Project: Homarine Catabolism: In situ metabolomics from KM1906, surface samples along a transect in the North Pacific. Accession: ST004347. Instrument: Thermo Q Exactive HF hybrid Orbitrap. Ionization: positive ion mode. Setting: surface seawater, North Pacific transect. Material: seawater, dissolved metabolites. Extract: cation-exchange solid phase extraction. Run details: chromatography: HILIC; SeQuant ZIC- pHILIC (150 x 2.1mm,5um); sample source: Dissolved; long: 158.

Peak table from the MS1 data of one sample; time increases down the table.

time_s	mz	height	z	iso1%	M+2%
4	127.112	7.7e4	-	-	-
4	123.117	6.8e4	-	-	-
4	109.065	6.4e4	-	-	-
4	125.096	5.8e4	-	-	-
4	131.107	3.6e4	-	-	-
4	155.107	5.7e4	-	-	-
4	123.081	3.8e4	-	-	-
6	110.061	7.9e4	-	-	-
6	136.112	6.8e4	-	-	-
7	229.073	5.5e4	-	-	-
9	141.113	6.4e4	-	-	-
9	367.094	6.1e4	-	-	-
9	365.104	4.7e4	-	-	-
9	142.159	3.6e4	-	-	-
9	112.051	2.8e4	-	-	-
9	452.296	2.5e4	-	-	-
10	408.146	6.5e4	-	-	-
10	342.108	5.5e4	-	-	-
10	312.230	4.6e4	-	-	-
10	388.212	3.8e4	-	-	-
10	381.384	3.0e4	-	-	-
11	436.342	4.7e4	-	-	-
11	91.051	3.9e4	-	-	-
11	173.117	3.6e4	-	-	-
11	248.164	2.8e4	-	-	-
12	130.065	8.0e4	-	-	-
12	195.088	3.8e4	-	-	-
12	264.160	1.9e4	-	-	-
13	141.113	7.9e4	-	-	-
13	227.488	2.7e4	-	-	-
14	427.140	2.5e4	-	-	-
14	522.362	2.0e4	-	-	-
14	310.061	1.7e4	-	-	-
15	178.986	3.1e4	-	-	-
15	709.515	3.1e4	-	-	-
15	131.107	2.5e4	-	-	-
15	208.935	1.9e4	-	-	-
15	154.086	1.6e4	-	-	-
16	105.045	2.9e4	-	-	-
16	355.368	2.2e4	-	-	-
16	145.097	1.9e4	-	-	-
16	112.089	1.7e4	-	-	-
16	242.223	1.7e4	-	-	-
17	338.056	2.7e4	-	-	-
17	156.991	2.2e4	-	-	-
17	201.160	2.1e4	-	-	-
17	186.033	1.7e4	-	-	-
18	141.983	2.1e4	-	-	-
18	127.112	2.2e4	-	-	-
18	382.082	2.1e4	-	-	-
18	256.166	1.9e4	-	-	-
18	147.102	1.9e4	-	-	-
18	185.154	1.8e4	-	-	-
18	262.238	1.7e4	-	-	-
18	156.102	1.7e4	-	-	-
18	275.277	1.6e4	-	-	-
19	288.113	5.6e4	-	-	-
19	358.234	2.6e4	-	-	-
19	186.953	2.6e4	-	-	-
19	171.102	2.3e4	-	-	-
19	438.379	1.8e4	-	-	-
19	257.070	1.6e4	-	-	-
20	102.067	1.6e4	-	-	-
21	184.038	3.4e4	-	-	-
21	105.045	3.2e4	-	-	-
21	104.037	1.8e4	-	-	-
21	192.138	1.5e4	-	-	-
22	243.055	3.7e4	-	-	-
22	85.051	3.2e4	-	-	-
22	123.056	2.7e4	-	-	-
22	111.067	2.7e4	-	-	-
23	96.056	4.8e4	-	-	-
23	106.066	4.2e4	-	-	-
23	148.112	3.7e4	-	-	-
23	84.056	3.6e4	-	-	-
23	329.280	3.1e4	-	-	-
23	134.097	2.9e4	-	-	-
23	101.079	2.3e4	-	-	-
23	105.070	2.3e4	-	-	-
23	159.022	1.9e4	-	-	-
23	367.332	1.5e4	-	-	-
24	141.113	7.8e4	-	-	-
24	69.045	3.5e4	-	-	-
24	249.185	2.7e4	-	-	-
24	179.064	2.7e4	-	-	-
24	268.155	1.9e4	-	-	-
24	93.070	1.8e4	-	-	-
24	209.154	1.6e4	-	-	-
25	304.248	4.6e4	-	-	-
25	255.075	3.5e4	-	-	-
25	315.301	3.5e4	-	-	-
25	460.270	2.5e4	-	-	-
25	185.117	2.1e4	-	-	-
25	142.004	2.1e4	-	-	-
25	382.877	2.0e4	-	-	-
25	225.135	2.0e4	-	-	-
25	243.207	1.8e4	-	-	-
25	210.029	1.8e4	-	-	-
25	359.205	1.7e4	-	-	-
25	275.176	1.6e4	-	-	-
26	208.154	3.0e4	-	-	-
26	138.091	2.3e4	-	-	-
26	181.015	2.1e4	-	-	-
26	302.305	1.7e4	-	-	-
26	197.154	1.7e4	-	-	-
26	123.092	1.7e4	-	-	-
26	239.149	1.5e4	-	-	-
27	120.056	2.9e4	-	-	-
27	105.034	1.8e4	-	-	-
27	325.081	1.8e4	-	-	-
27	427.140	1.6e4	-	-	-
27	552.871	1.6e4	-	-	-
27	383.114	1.6e4	-	-	-
27	211.170	1.5e4	-	-	-
28	493.327	2.2e4	-	-	-
28	218.211	2.2e4	-	-	-
28	130.123	1.8e4	-	-	-
28	100.040	1.8e4	-	-	-
28	159.121	1.7e4	-	-	-
28	97.051	1.6e4	-	-	-
28	162.985	1.6e4	-	-	-
29	189.149	1.8e4	-	-	-
29	288.253	1.7e4	-	-	-
29	193.095	1.6e4	-	-	-
30	144.081	4.0e4	-	-	-
30	384.359	3.4e4	-	-	-
30	150.128	3.1e4	-	-	-
30	117.103	2.6e4	-	-	-
30	152.128	2.4e4	-	-	-
30	138.055	1.9e4	-	-	-
30	208.170	1.8e4	-	-	-
30	371.327	1.7e4	-	-	-
31	263.042	1.6e4	-	-	-
31	142.086	1.5e4	-	-	-
32	106.053	3.0e4	-	-	-
32	156.102	1.7e4	-	-	-
32	164.107	2.1e4	-	-	-
32	452.295	1.7e4	-	-	-
32	166.117	1.6e4	-	-	-
32	202.144	1.5e4	-	-	-
33	187.126	2.4e4	-	-	-
33	316.285	1.5e4	-	-	-
34	89.080	7.4e4	-	-	-
34	314.148	2.7e4	-	-	-
34	154.086	2.0e4	-	-	-
34	105.070	1.8e4	-	-	-
34	432.238	1.6e4	-	-	-
36	213.114	1.6e4	-	-	-
37	208.181	1.6e4	-	-	-
37	258.279	1.5e4	-	-	-
38	158.097	3.1e4	-	-	-
38	227.201	1.6e4	-	-	-
38	422.870	1.6e4	-	-	-
38	170.154	1.6e4	-	-	-
39	183.030	2.8e4	-	-	-
39	384.146	2.3e4	-	-	-
39	399.109	2.0e4	-	-	-
39	172.145	1.7e4	-	-	-
40	212.033	3.3e4	-	-	-
40	138.055	1.7e4	-	-	-
41	275.277	1.8e4	-	-	-
41	322.910	1.8e4	-	-	-
41	131.163	1.7e4	-	-	-
41	196.080	1.7e4	-	-	-
41	137.096	1.5e4	-	-	-
42	78.956	2.0e4	-	-	-
42	212.165	1.9e4	-	-	-
42	219.048	1.8e4	-	-	-
42	142.142	1.5e4	-	-	-
44	227.212	1.6e4	-	-	-
44	81.071	1.5e4	-	-	-
44	166.975	2.0e4	-	-	-
45	456.883	1.7e4	-	-	-
45	240.171	1.7e4	-	-	-
46	302.305	1.8e4	-	-	-
46	437.346	1.8e4	-	-	-
46	188.027	1.5e4	-	-	-
47	126.066	1.5e4	-	-	-
49	171.102	2.1e4	-	-	-
49	432.238	2.0e4	-	-	-
49	196.081	1.8e4	-	-	-
49	242.063	1.5e4	-	-	-
50	399.109	2.0e4	-	-	-
50	287.121	1.8e4	-	-	-
50	230.085	1.8e4	-	-	-
50	397.166	1.6e4	-	-	-
50	142.004	1.5e4	-	-	-
51	231.159	1.6e4	-	-	-
52	227.480	1.7e4	-	-	-
53	497.970	2.0e4	-	-	-
53	157.123	1.7e4	-	-	-
53	187.181	1.5e4	-	-	-
54	84.058	2.8e4	-	-	-
54	312.041	2.2e4	-	-	-
54	172.145	1.6e4	-	-	-
55	83.086	1.5e4	-	-	-
57	422.870	1.8e4	-	-	-
57	306.181	1.6e4	-	-	-
58	239.128	2.0e4	-	-	-
59	708.512	4.2e4	-	-	-
59	156.991	1.9e4	-	-	-
59	139.075	1.8e4	-	-	-
59	420.332	1.8e4	-	-	-
59	141.113	7.8e4	-	-	-
59	230.065	1.5e4	-	-	-
60	381.384	2.4e4	-	-	-
60	226.211	1.8e4	-	-	-
60	383.114	1.6e4	-	-	-
61	71.050	1.7e4	-	-	-
61	259.169	1.5e4	-	-	-
61	337.330	1.5e4	-	-	-
62	227.475	1.8e4	-	-	-
62	427.140	1.7e4	-	-	-
62	198.149	1.6e4	-	-	-
63	82.066	1.8e4	-	-	-
63	202.217	1.7e4	-	-	-
63	268.154	1.7e4	-	-	-
63	264.160	1.7e4	-	-	-
65	222.149	1.6e4	-	-	-
67	216.067	1.6e4	-	-	-
69	180.102	1.7e4	-	-	-
69	183.102	1.6e4	-	-	-
74	193.095	1.7e4	-	-	-
75	399.891	2.0e4	-	-	-
76	256.264	3.7e4	-	-	-
77	85.051	4.7e4	-	-	-
77	107.061	4.5e4	-	-	-
77	120.056	4.4e4	-	-	-
77	69.045	3.5e4	-	-	-
77	123.056	2.8e4	-	-	-
77	110.072	2.8e4	-	-	-
77	256.059	2.6e4	-	-	-
77	71.050	2.3e4	-	-	-
77	159.022	1.8e4	-	-	-
77	208.170	1.8e4	-	-	-
77	240.918	1.8e4	-	-	-
77	332.280	1.6e4	-	-	-
77	330.264	1.6e4	-	-	-
77	153.077	1.6e4	-	-	-
78	96.056	4.5e4	-	-	-
78	120.081	2.2e4	-	-	-
78	97.051	2.2e4	-	-	-
78	493.328	1.9e4	-	-	-
78	70.041	1.9e4	-	-	-
78	227.201	1.9e4	-	-	-
78	138.091	1.6e4	-	-	-
79	113.071	1.6e4	-	-	-
80	117.066	1.7e4	-	-	-
80	100.040	1.7e4	-	-	-
81	226.053	3.0e4	-	-	-
81	108.045	2.1e4	-	-	-
81	141.983	1.8e4	-	-	-
81	183.102	1.7e4	-	-	-
81	104.037	1.7e4	-	-	-
82	278.903	2.2e4	-	-	-
83	482.405	1.9e4	-	-	-
83	425.267	1.8e4	-	-	-
83	258.086	1.6e4	-	-	-
84	332.186	2.1e4	-	-	-
84	438.379	1.9e4	-	-	-
84	262.144	1.9e4	-	-	-
84	139.050	1.8e4	-	-	-
85	702.214	3.2e4	-	-	-
85	776.232	2.8e4	1	73	-
85	138.066	2.5e4	-	-	-
85	391.073	2.3e4	-	-	-
85	357.147	1.7e4	-	-	-
85	334.310	1.6e4	-	-	-
86	554.176	6.2e4	1	41	28
86	628.195	4.2e4	-	-	-
86	371.102	3.6e4	-	-	-
86	629.196	2.9e4	1	64	-
86	703.214	2.5e4	-	-	-
86	193.134	2.5e4	-	-	-
86	256.166	2.3e4	-	-	-
86	116.053	2.2e4	-	-	-
86	125.082	2.2e4	-	-	-
86	704.213	2.0e4	-	-	-
86	218.211	1.8e4	-	-	-
86	380.223	1.6e4	-	-	-
87	335.011	5.9e4	-	-	-
87	480.157	4.0e4	1	50	-
87	389.112	3.6e4	-	-	-
87	560.471	2.7e4	-	-	-
87	463.131	2.3e4	-	-	-
87	150.091	1.8e4	-	-	-
88	223.064	3.7e4	-	-	-
88	532.440	2.7e4	-	-	-
89	318.028	3.2e4	-	-	-
89	313.176	2.6e4	-	-	-
89	297.083	1.9e4	-	-	-
89	381.384	1.7e4	-	-	-
89	406.139	1.6e4	-	-	-
89	319.139	4.7e4	-	-	-
89	497.970	1.8e4	-	-	-
89	219.048	1.8e4	-	-	-
89	60.058	1.7e4	-	-	-
89	166.050	1.7e4	-	-	-
90	473.265	4.8e4	-	-	-
90	364.197	3.6e4	-	-	-
90	339.088	2.8e4	-	-	-
90	488.301	2.1e4	-	-	-
92	84.058	3.0e4	-	-	-
92	294.155	2.4e4	-	-	-
92	277.129	2.3e4	-	-	-
92	319.055	1.6e4	-	-	-
93	177.055	7.4e4	-	-	-
93	322.186	2.8e4	-	-	-
93	228.105	2.1e4	-	-	-
94	280.176	4.9e4	-	-	-
94	267.196	1.7e4	-	-	-
95	171.138	6.9e4	-	-	-
95	292.223	3.9e4	-	-	-
95	227.103	3.9e4	-	-	-
95	328.223	2.8e4	-	-	-
95	116.071	2.6e4	-	-	-
95	244.264	2.5e4	-	-	-
95	227.469	2.1e4	-	-	-
95	239.107	1.9e4	-	-	-
95	167.143	1.8e4	-	-	-
96	195.138	7.8e4	-	-	-
96	185.154	4.2e4	-	-	-
96	335.978	3.9e4	-	-	-
96	288.181	3.4e4	-	-	-
96	205.144	3.1e4	-	-	-
96	150.027	3.0e4	-	-	-
96	233.175	3.0e4	-	-	-
96	239.164	2.9e4	-	-	-
96	279.180	2.6e4	-	-	-
96	266.160	2.6e4	-	-	-
96	360.181	2.3e4	-	-	-
96	254.139	2.3e4	-	-	-
96	308.207	2.2e4	-	-	-
96	258.054	2.0e4	-	-	-
97	272.143	6.1e4	-	-	-
97	87.045	4.4e4	-	-	-
97	296.207	2.6e4	-	-	-
97	261.110	2.6e4	-	-	-
97	680.481	2.4e4	-	-	-
97	353.936	2.3e4	-	-	-
97	175.097	2.2e4	-	-	-
97	222.170	2.2e4	-	-	-
98	313.996	7.2e4	-	-	-
98	261.121	6.7e4	-	-	-
98	233.112	6.2e4	-	-	-
98	280.212	5.9e4	-	-	-
98	287.179	5.6e4	-	-	-
98	236.073	5.0e4	-	-	-
98	199.133	4.6e4	-	-	-
98	77.039	4.4e4	-	-	-
98	250.165	4.0e4	-	-	-
98	211.169	3.4e4	-	-	-
98	207.018	3.3e4	-	-	-
98	234.170	2.7e4	-	-	-
98	274.165	2.7e4	-	-	-
98	193.159	2.2e4	-	-	-
98	246.134	2.1e4	-	-	-
98	293.196	2.0e4	-	-	-
99	200.128	7.5e4	-	-	-
99	157.122	6.7e4	-	-	-
99	172.170	6.0e4	-	-	-
99	266.196	5.6e4	-	-	-
99	316.189	5.4e4	-	-	-
99	228.160	4.2e4	-	-	-
99	119.086	4.1e4	-	-	-
99	391.961	4.0e4	-	-	-
99	213.149	3.6e4	-	-	-
99	140.011	3.3e4	-	-	-
99	256.191	2.8e4	-	-	-
99	310.222	2.8e4	-	-	-
99	286.202	2.7e4	-	-	-
99	223.169	2.4e4	-	-	-
99	277.098	2.4e4	-	-	-
99	213.113	2.3e4	-	-	-
99	231.159	2.3e4	-	-	-
99	182.027	2.2e4	-	-	-
99	302.196	2.1e4	-	-	-
99	282.170	1.9e4	-	-	-
99	397.141	1.7e4	-	-	-
100	492.324	7.8e4	-	-	-
100	230.140	7.6e4	-	-	-
100	229.073	5.0e4	-	-	-
100	197.154	4.8e4	-	-	-
100	309.227	4.7e4	-	-	-
100	225.148	4.3e4	-	-	-
100	209.117	3.7e4	-	-	-
100	235.169	3.5e4	-	-	-
100	249.170	3.5e4	-	-	-
100	326.254	3.3e4	-	-	-
100	216.123	3.1e4	-	-	-
100	253.180	3.0e4	-	-	-
100	181.086	2.9e4	-	-	-
100	206.140	2.8e4	-	-	-
100	204.123	2.8e4	-	-	-
100	235.181	2.8e4	-	-	-
100	269.175	2.6e4	-	-	-
100	232.154	2.6e4	-	-	-
100	242.175	2.5e4	-	-	-
100	203.107	2.4e4	-	-	-
100	192.123	2.4e4	-	-	-
